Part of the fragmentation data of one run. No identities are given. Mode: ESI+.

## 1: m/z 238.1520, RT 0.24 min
84.0819|67, 116.9683|192, 117.9711|120
134.9782|33, 137.0359|25, 154.0611|44
154.0964|56, 155.0796|38, 169.8928|51
179.0829|41, 193.1573|20, 195.0359|484
196.0393|999, 196.1079|102, 196.1448|154
196.9174|144, 221.1546|68, 238.1554|394

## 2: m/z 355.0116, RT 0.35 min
132.0650|26, 142.0717|43, 143.0812|38
157.0961|31, 160.0596|83, 172.9888|26
201.0864|60, 242.0079|35, 247.0933|101
250.9998|38, 258.0461|26, 265.0165|55
284.0215|54, 294.9899|112, 300.0096|22
302.0291|320, 309.0048|142, 328.0132|29
338.1153|20, 346.0203|864, 346.1399|42
355.0112|999

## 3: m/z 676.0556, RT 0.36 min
155.0699|160, 173.0806|162, 217.1071|304
218.1104|44, 261.1341|52, 345.1547|62
389.1815|168, 390.1846|40, 433.2077|391
434.2104|154, 477.2324|60, 561.2538|267
579.2654|53, 596.2911|223, 604.2596|60
605.2864|38, 616.1777|53, 632.0593|48
632.2542|57, 649.3091|110, 650.3113|117
676.0529|999

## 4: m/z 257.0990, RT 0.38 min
114.8930|55, 136.9394|29, 140.0682|60
144.1008|26, 162.1124|46, 198.8628|23
203.0510|117, 204.0549|43, 204.1224|999
257.0998|506

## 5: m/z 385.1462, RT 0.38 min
112.8962|275, 114.8931|107, 122.9652|43
136.9418|50, 138.9373|382, 150.9691|39
162.1093|89, 196.8689|53, 198.8639|38
202.9681|73, 203.0567|239, 204.1227|999
204.9675|94, 220.9406|291, 244.7848|42
257.0995|872, 284.9731|144, 286.8048|221
286.9716|96, 300.9439|62, 302.9431|245
385.1477|454

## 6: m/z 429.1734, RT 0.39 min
114.8940|132, 166.9518|454, 204.1219|532
220.9417|261, 222.9907|187, 244.9595|117
257.0980|767, 268.8308|140, 270.8267|245
272.8250|187, 286.8072|198, 286.9725|159
302.9432|322, 330.9575|123, 368.9999|999
384.9504|129, 384.9732|334, 385.1100|141
385.1475|783, 390.9816|318, 392.9797|310
429.1711|661

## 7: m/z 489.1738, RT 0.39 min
112.8961|72, 136.9400|43, 210.8719|39
218.9418|28, 234.9172|55, 249.0989|17
292.8759|313, 308.8498|102, 316.9199|30
332.8935|25, 359.0713|13, 361.0685|44
363.0672|12, 390.8535|37, 428.9368|35
433.2111|16, 468.2381|10, 472.8585|35
473.0337|355, 473.1648|156, 473.1969|238
489.1732|999

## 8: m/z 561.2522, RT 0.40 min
210.8735|28, 234.9180|35, 292.8763|195
308.8515|72, 316.9196|21, 332.8943|34
361.0675|22, 390.8494|21, 417.9908|25
428.9408|32, 473.0339|175, 473.1619|54
473.1999|103, 488.8298|57, 489.0220|47
489.1742|999, 489.3175|21, 561.2537|962

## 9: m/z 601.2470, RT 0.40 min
234.9155|24, 292.8737|88, 294.8771|22
308.8487|38, 322.8906|27, 390.8538|25
428.9354|30, 444.9109|41, 473.0305|100
473.1645|23, 473.1926|74, 488.8328|28
489.0272|35, 489.1731|509, 489.3211|43
502.8730|62, 518.8432|28, 560.8314|51
561.1999|360, 561.2529|999, 561.3826|73
601.2447|142

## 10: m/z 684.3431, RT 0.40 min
217.1070|77, 292.8765|173, 294.8783|71
308.8535|95, 316.9111|54, 389.1768|47
433.2087|178, 473.0384|116, 489.1743|536
502.8744|122, 518.8448|51, 560.8409|49
561.1998|423, 561.2508|999, 561.3821|94
586.8065|51, 600.8491|120, 601.0063|99
601.1733|116, 601.2379|300, 649.3062|195
684.3442|380

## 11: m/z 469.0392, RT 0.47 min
249.1000|25, 359.0687|120, 431.1677|37
455.0422|20, 455.1899|999, 469.0387|629

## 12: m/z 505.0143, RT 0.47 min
136.9397|5, 151.1223|15, 172.9759|7
187.0994|113, 218.9429|20, 234.9179|26
285.0769|28, 300.9468|16, 308.8503|19
316.9208|50, 332.8949|14, 395.0458|139
398.9232|14, 444.9139|15, 455.1904|9
469.0409|17, 496.9011|21, 497.2334|10
503.4203|6, 505.0150|999

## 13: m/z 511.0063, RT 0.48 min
151.1229|28, 187.0996|184, 189.0964|75
285.0782|63, 395.0456|221, 397.0433|32
399.0390|86, 428.9409|23, 505.0154|961
511.0065|999

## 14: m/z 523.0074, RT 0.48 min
132.0571|35, 134.0542|13, 172.9759|14
203.0944|36, 218.9427|12, 234.9186|21
236.9149|31, 316.9228|21, 318.9189|21
334.8892|17, 395.0463|16, 399.0395|25
411.0416|21, 413.0374|28, 416.8929|18
449.9524|18, 451.9691|217, 505.0135|97
511.0051|213, 514.8727|20, 515.1882|198
523.0071|999

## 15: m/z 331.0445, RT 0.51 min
56.9679|22, 165.0332|19, 172.0283|14
179.0494|19, 181.0645|60, 182.0126|16
183.0445|29, 195.0452|20, 199.0755|31
207.0441|84, 213.0546|20, 225.0548|218
243.0657|95, 251.0344|72, 261.0765|17
269.0449|247, 270.9484|90, 271.0246|14
277.0854|246, 287.0558|459, 305.0662|49
331.0461|999

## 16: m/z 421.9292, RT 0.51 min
181.0627|15, 197.0596|14, 199.0379|18
199.0748|24, 213.0568|27, 225.0544|95
231.0663|15, 242.0035|17, 243.0664|119
245.0441|17, 251.0343|23, 261.0746|43
269.0468|115, 270.9468|55, 287.0555|367
305.0677|48, 305.9093|24, 330.0025|14
331.0464|604, 349.0492|17, 377.9310|35
421.9306|999

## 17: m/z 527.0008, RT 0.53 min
134.0538|22, 213.1644|26, 245.1533|23
254.2089|29, 313.2174|22, 319.2403|38
337.2523|61, 355.2636|999, 368.8547|24
373.2746|527, 391.2843|61, 406.9510|29
415.0352|32, 424.9572|42, 426.1390|662
426.3206|309, 428.9388|113, 444.9141|89
455.9631|162, 466.9687|31, 467.1964|50
527.0007|746

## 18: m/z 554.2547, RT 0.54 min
355.2654|171, 373.2696|109, 424.9578|69
426.1395|113, 426.3215|90, 428.9360|97
429.2419|86, 444.9154|122, 455.1890|45
455.9643|223, 456.1934|260, 466.9661|44
518.2294|117, 526.9162|249, 527.0016|949
527.0797|59, 527.1313|158, 527.2072|405
527.2584|43, 527.2879|41, 536.2485|136
554.2542|999

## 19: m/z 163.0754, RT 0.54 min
51.0249|76, 53.0430|510, 77.0394|163
105.0332|999, 117.0697|24, 163.0736|687

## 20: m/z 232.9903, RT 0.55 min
55.0572|13, 69.0472|18, 147.0870|21
151.1187|11, 162.8992|44, 163.0760|270
232.9909|999

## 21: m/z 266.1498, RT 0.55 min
143.1059|50, 150.9708|34, 161.1092|26
163.0763|117, 232.9924|999, 233.0804|63
233.1538|32, 233.2019|213, 266.1518|494

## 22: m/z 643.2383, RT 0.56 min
425.1370|21, 453.1664|999, 491.2599|195
643.2379|748

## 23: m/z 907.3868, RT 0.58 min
433.2073|39, 649.3074|21, 671.2854|146
821.3853|68, 865.4066|901, 882.4319|999
907.3813|470

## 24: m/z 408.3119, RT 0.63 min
131.0832|38, 133.1022|31, 145.0999|67
147.1185|53, 157.0990|40, 159.1158|52
171.1196|46, 211.1485|39, 213.1622|68
227.1796|32, 241.1610|30, 241.1900|30
245.1495|33, 285.2225|30, 309.2572|65
319.2441|101, 337.2525|364, 355.2632|999
373.2713|618, 373.2961|37, 391.2829|168
408.3112|875

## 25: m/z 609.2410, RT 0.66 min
116.9678|24, 195.0363|999, 415.2121|38
502.2804|192, 609.2404|344

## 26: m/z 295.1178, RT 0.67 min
59.0625|39, 97.0310|28, 101.1091|35
116.9670|79, 133.0656|398, 135.0806|33
147.0657|89, 149.0226|68, 149.0300|35
151.0756|28, 159.1158|24, 167.1122|25
185.0952|26, 193.1225|36, 195.0362|557
196.0376|27, 235.1721|79, 237.0819|640
277.1008|43, 281.1172|32, 281.1389|999
295.1172|262

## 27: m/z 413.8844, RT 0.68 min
195.1397|32, 210.9526|31, 215.1774|48
229.1607|22, 235.1686|43, 240.0879|30
243.2059|30, 247.1728|44, 255.1134|30
261.1846|60, 275.1974|32, 279.1945|28
297.1223|25, 315.1288|30, 320.9217|44
339.2639|35, 341.1880|22, 356.1452|23
357.2776|999, 396.9258|77, 396.9809|33
397.2008|219

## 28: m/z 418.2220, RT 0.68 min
119.0863|321, 120.0893|290, 121.0931|74
136.0856|71, 208.9529|62, 267.1214|109
275.2065|48, 301.2201|38, 318.9167|32
320.9200|42, 322.9219|45, 339.2744|68
357.2814|999, 358.2839|54, 383.2191|50
396.9266|79, 397.2031|405, 397.2803|72
400.2200|76, 414.1750|37, 414.2155|345
418.2231|594

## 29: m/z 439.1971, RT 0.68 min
244.2272|96, 245.2312|241, 247.1685|11
255.1128|13, 267.1227|18, 297.1224|15
320.9191|15, 356.1398|8, 357.2788|236
358.2834|22, 383.2047|8, 396.9219|12
397.1810|16, 397.2053|38, 397.3002|8
414.2216|107, 418.1811|21, 418.2213|165
418.2677|23, 418.3018|22, 421.2149|8
439.1989|999

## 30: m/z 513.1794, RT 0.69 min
185.0145|31, 244.2264|76, 245.2313|191
357.2806|96, 397.2010|31, 414.2151|52
415.2133|22, 418.2180|122, 439.1987|999
439.2590|25, 439.3457|25, 453.1578|83
471.1704|48, 513.1785|488

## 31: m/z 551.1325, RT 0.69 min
137.0699|37, 185.0115|39, 245.2306|139
251.0589|44, 259.0655|38, 295.0848|41
357.2793|104, 379.1042|50, 397.1982|31
415.2082|51, 418.2215|131, 431.2456|96
439.1976|944, 439.2691|46, 449.2595|32
453.1664|999, 453.2315|36, 471.1720|143
491.1349|39, 513.1762|793, 513.2963|67
551.1378|200

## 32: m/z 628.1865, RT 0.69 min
245.2294|43, 357.2777|78, 413.2282|46
414.2193|31, 418.2201|43, 431.2370|42
431.2645|30, 439.1983|611, 449.2602|40
453.1685|999, 471.1464|38, 491.2615|33
513.1783|450, 551.1325|299, 551.2211|35
551.2764|68, 551.2919|34, 551.3176|64
551.4080|35, 555.0858|71, 611.1227|28
611.1541|251

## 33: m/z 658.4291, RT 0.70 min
244.2276|273, 437.1937|999, 439.2035|33
453.1669|55, 513.1815|38, 551.1332|23
611.1585|42, 617.1791|237, 631.2136|99
658.4356|51

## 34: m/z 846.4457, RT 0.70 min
119.0862|45, 244.2278|57, 281.1395|60
415.2122|999, 432.2387|715, 437.1945|125
617.1797|98, 846.4455|287

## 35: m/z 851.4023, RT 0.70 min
415.2122|134, 432.2377|55, 437.1934|999
846.4456|44, 851.3972|269

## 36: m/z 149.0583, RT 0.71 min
50.0261|48, 51.0260|48, 53.0410|174
53.0463|73, 65.0402|217, 77.0404|157
80.0287|120, 105.0328|348, 105.0689|23
121.0310|99, 133.0687|259, 149.0584|999

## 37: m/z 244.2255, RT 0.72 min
100.0763|177, 143.1158|21, 184.0804|49
225.1492|41, 225.1956|999, 226.2191|65
244.2270|838

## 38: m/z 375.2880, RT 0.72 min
135.1193|59, 147.1157|140, 149.0596|272
159.1188|45, 161.1304|44, 175.1470|50
187.1083|75, 201.1619|52, 225.1964|692
232.9917|123, 244.2283|845, 247.1777|47
261.1868|83, 269.0085|60, 314.9855|152
315.0778|44, 315.1962|148, 315.2714|68
332.9939|76, 339.2692|209, 357.2778|999
375.2889|189

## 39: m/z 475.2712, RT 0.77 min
59.0631|108, 60.0656|20, 473.2656|999
475.2697|340

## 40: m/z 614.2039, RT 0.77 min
415.2110|173, 473.2665|96, 475.2735|52
514.3174|999, 555.1654|119

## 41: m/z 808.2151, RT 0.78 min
498.1539|35, 521.1356|43, 537.1209|25
557.1645|163, 594.1701|35, 610.1440|222
614.1808|775, 616.1760|502, 626.1514|24
638.1660|20, 642.1293|23, 654.1287|71
656.1695|367, 672.1409|907, 698.1782|128
714.0087|37, 714.1564|436, 808.2121|999

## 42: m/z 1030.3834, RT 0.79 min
557.1615|32, 610.1478|34, 614.1801|493
616.1771|999, 656.1696|66, 672.1405|172
698.1819|20, 714.1536|85, 808.2080|402
1030.3802|368

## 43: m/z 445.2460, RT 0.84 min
59.0631|169, 217.0173|999, 240.2308|49
318.9184|31, 358.2834|83, 411.0458|165
411.1724|36, 411.2416|21, 411.2717|27
428.8925|48, 445.2467|428

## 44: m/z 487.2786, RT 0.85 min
59.0631|79, 208.9530|279, 210.9508|155
318.9224|164, 320.9191|325, 430.8882|999
447.9116|21, 487.2786|143

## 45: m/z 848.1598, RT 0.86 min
521.1369|42, 594.1677|45, 610.1426|47
626.1621|24, 654.1346|38, 656.1695|286
672.1434|68, 832.1888|999, 848.1601|688

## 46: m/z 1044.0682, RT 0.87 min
614.1816|131, 616.1772|999, 832.1896|53
848.1635|109, 1044.0642|359

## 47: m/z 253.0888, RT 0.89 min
59.0636|359, 116.9685|262, 152.9887|21
195.0362|999, 253.0898|82

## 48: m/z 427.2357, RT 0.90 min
59.0638|295, 151.0320|29, 159.0820|26
175.0176|23, 195.0369|387, 217.0177|56
232.9921|999, 233.1109|208, 253.0917|40
391.3224|31, 409.3183|46, 410.3167|38
427.2376|759

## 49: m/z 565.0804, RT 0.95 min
195.0351|314, 210.9476|22, 268.9482|33
272.2605|22, 310.9970|43, 322.9143|44
329.0069|104, 353.0431|23, 371.0552|999
434.8784|74, 550.8705|50, 551.1937|42
551.2610|181, 551.3925|35, 565.0805|97

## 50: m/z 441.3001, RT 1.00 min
57.0748|32, 71.0918|39, 147.1161|26
175.0108|28, 180.9801|52, 198.9887|49
218.1287|32, 227.0488|85, 235.1500|49
283.1054|36, 287.0704|185, 312.1217|25
339.2238|26, 343.1326|607, 387.3303|70
398.9584|203, 399.2001|370, 399.2220|146
399.2525|207, 399.3076|43, 424.2436|147
441.3005|999

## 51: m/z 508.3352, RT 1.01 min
195.0352|54, 198.9904|25, 237.0830|67
272.2581|999, 343.1310|89, 398.9735|22
399.1741|22, 399.1944|70, 399.2256|22
399.3145|33, 441.2980|255, 441.3597|27
455.1609|40, 455.1888|81, 455.2520|336
455.2941|30, 455.3119|28, 455.3520|36
491.3834|33, 508.3339|269

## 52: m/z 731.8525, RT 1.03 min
172.9759|119, 174.9732|36, 272.2586|281
282.9460|60, 284.9435|82, 392.9141|39
394.9117|120, 396.9101|60, 526.8840|24
543.3245|23, 543.5090|168, 714.8243|999
731.8499|156

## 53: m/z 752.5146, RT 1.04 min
172.9757|50, 174.9730|16, 177.1117|16
277.2157|24, 282.9456|41, 284.9425|44
392.9129|23, 394.9118|81, 396.9080|30
543.5114|25, 692.2371|18, 714.8240|787
731.8525|87, 735.4884|98, 752.5156|999

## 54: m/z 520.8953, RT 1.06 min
93.0109|29, 98.9851|30, 167.0030|24
184.0737|375, 202.9776|34, 208.9519|81
318.9232|157, 468.3097|170, 500.3150|99
518.3257|999, 520.8948|286

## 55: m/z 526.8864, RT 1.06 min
75.0015|20, 93.0116|46, 95.0094|37
98.9849|68, 167.0029|38, 169.0001|27
184.0739|133, 202.9807|24, 204.9763|51
206.9738|31, 208.9524|182, 210.9500|144
212.9488|42, 318.9232|234, 320.9199|149
322.9160|210, 324.9174|45, 468.3125|128
500.3141|62, 518.3218|999, 520.8948|340
526.8849|592

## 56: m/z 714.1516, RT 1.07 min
177.1125|22, 277.2184|33, 518.3235|34
521.1453|72, 526.8814|31, 579.1493|21
594.1693|47, 610.1435|78, 626.1609|23
654.1283|215, 656.1682|530, 672.1375|364
691.4629|121, 698.1782|168, 708.4896|999
714.1455|436

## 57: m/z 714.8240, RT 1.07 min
172.9760|277, 174.9734|84, 195.0348|40
282.9472|128, 284.9438|157, 392.9182|68
394.9124|135, 396.9068|76, 521.1521|45
537.1120|45, 594.1737|57, 610.1506|146
614.1866|40, 642.1269|32, 655.1291|49
656.1711|442, 672.1411|922, 673.1418|135
691.4559|59, 698.1839|200, 708.4908|879
714.8229|999

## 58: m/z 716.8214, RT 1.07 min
172.9761|395, 174.9729|146, 195.0363|61
282.9456|124, 284.9434|234, 286.9399|89
392.9169|73, 394.9129|223, 396.9079|226
610.1393|62, 616.1721|59, 656.1738|212
672.1395|546, 673.1443|257, 691.4641|74
698.1849|69, 708.4859|480, 714.1528|308
714.4420|78, 714.8236|849, 715.1556|184
716.8203|999

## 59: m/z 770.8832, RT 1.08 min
59.0640|243, 172.9766|267, 174.9747|135
195.0366|64, 282.9444|63, 284.9415|258
286.9418|81, 394.9186|184, 396.9118|180
610.1470|109, 616.1717|92, 617.2003|69
656.1780|241, 672.1494|398, 673.1456|140
708.4958|362, 714.1434|179, 714.8275|722
715.1560|115, 716.8262|999, 716.9673|63
770.8804|654

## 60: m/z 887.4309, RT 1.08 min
254.2475|22, 284.9439|16, 394.9131|18
396.9052|26, 498.1530|20, 542.1422|53
570.1715|65, 614.1617|116, 616.1777|741
632.1727|304, 656.1682|18, 672.1375|50
673.1351|27, 708.4930|38, 714.1456|31
714.8218|88, 716.8231|146, 770.8808|123
887.4292|999

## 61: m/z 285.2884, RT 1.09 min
57.0721|23, 71.0857|22, 161.0957|20
183.1737|28, 195.0349|396, 217.0177|177
240.2325|960, 263.1271|696, 263.2431|36
285.2902|999

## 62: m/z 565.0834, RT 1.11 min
184.0736|594, 195.0353|132, 310.9975|26
329.0058|71, 371.0553|577, 397.2006|56
419.1873|109, 476.3170|58, 494.2777|41
494.3259|999, 565.0785|35

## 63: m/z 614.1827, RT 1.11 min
184.0726|40, 195.0366|53, 254.2476|27
268.9500|11, 310.9954|10, 329.0060|36
353.0483|12, 371.0551|223, 397.2017|13
419.1841|29, 420.1854|13, 476.3153|28
494.3238|237, 496.1572|10, 502.2247|10
555.1671|82, 564.8344|19, 565.0903|26
565.2830|6, 565.3298|8, 614.1849|999

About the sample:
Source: Mus musculus
Time: 10.4 months of age
Material: plasma
Method: QTOF positive mode
Treatment: control diet (maternal)
Project: Metabolomics Workbench ST000779 - GNPS - Lipidomics pilot project for mice exposure to bisphenol A and high fat diets
MassIVE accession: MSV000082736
